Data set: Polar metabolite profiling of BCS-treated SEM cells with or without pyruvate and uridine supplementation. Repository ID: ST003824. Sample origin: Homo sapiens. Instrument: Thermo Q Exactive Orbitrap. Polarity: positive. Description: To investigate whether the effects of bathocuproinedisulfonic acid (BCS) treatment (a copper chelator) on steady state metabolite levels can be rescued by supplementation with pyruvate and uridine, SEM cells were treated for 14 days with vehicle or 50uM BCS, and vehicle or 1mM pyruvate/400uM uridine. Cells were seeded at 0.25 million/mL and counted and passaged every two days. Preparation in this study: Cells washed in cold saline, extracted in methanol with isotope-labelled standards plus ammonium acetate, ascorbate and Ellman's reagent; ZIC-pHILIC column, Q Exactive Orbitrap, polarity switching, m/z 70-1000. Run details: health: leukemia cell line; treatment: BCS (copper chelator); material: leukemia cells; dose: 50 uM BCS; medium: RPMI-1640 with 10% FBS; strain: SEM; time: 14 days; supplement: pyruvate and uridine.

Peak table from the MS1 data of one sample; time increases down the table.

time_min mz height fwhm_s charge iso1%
18.84 228.195 1.7e5 115 - -
18.91 234.133 1.8e5 115 - -
18.91 173.080 1.6e5 112 - -
18.91 193.143 1.2e5 109 - -
18.91 233.174 6.1e4 112 - -
18.91 187.180 4.1e4 104 - -
18.91 343.143 3.9e4 34 - -
18.94 135.101 5.5e5 866 1 6
18.94 510.740 4.7e4 16 - -
18.97 388.802 8.8e4 20 - -
18.97 428.794 6.6e4 13 - -
18.99 139.123 3.3e5 125 - -
18.99 306.857 2.0e5 16 - -
19.02 250.891 2.9e5 23 - -
19.02 290.883 2.1e5 25 - -
19.02 184.920 1.8e5 25 - -
19.02 356.854 1.2e5 27 - -
19.02 372.827 1.0e5 13 - -
19.02 412.820 7.3e4 14 - -
19.02 396.846 7.2e4 6 - -
19.02 494.766 4.7e4 13 - -
19.02 224.912 4.0e4 25 - -
19.02 462.818 3.9e4 27 - -
19.02 350.846 3.7e4 20 - -
19.04 168.123 7.7e4 112 - -
19.10 312.899 5.0e4 23 - -
19.12 218.895 4.8e4 33 - -
19.12 390.875 4.0e4 61 - -
19.12 172.116 3.9e4 103 - -
19.18 79.021 7.2e4 113 - -
19.18 181.122 5.4e4 109 - -
19.18 172.096 5.4e4 106 - -
19.18 295.210 4.7e4 104 - -
19.18 157.086 4.4e4 100 - -
19.20 86.060 5.5e4 106 - -
19.23 234.917 3.3e5 41 - -
19.23 136.112 5.2e4 107 - -
19.25 168.946 1.8e5 50 - -
19.25 143.106 4.7e4 106 - -
19.28 274.910 2.3e5 30 - -
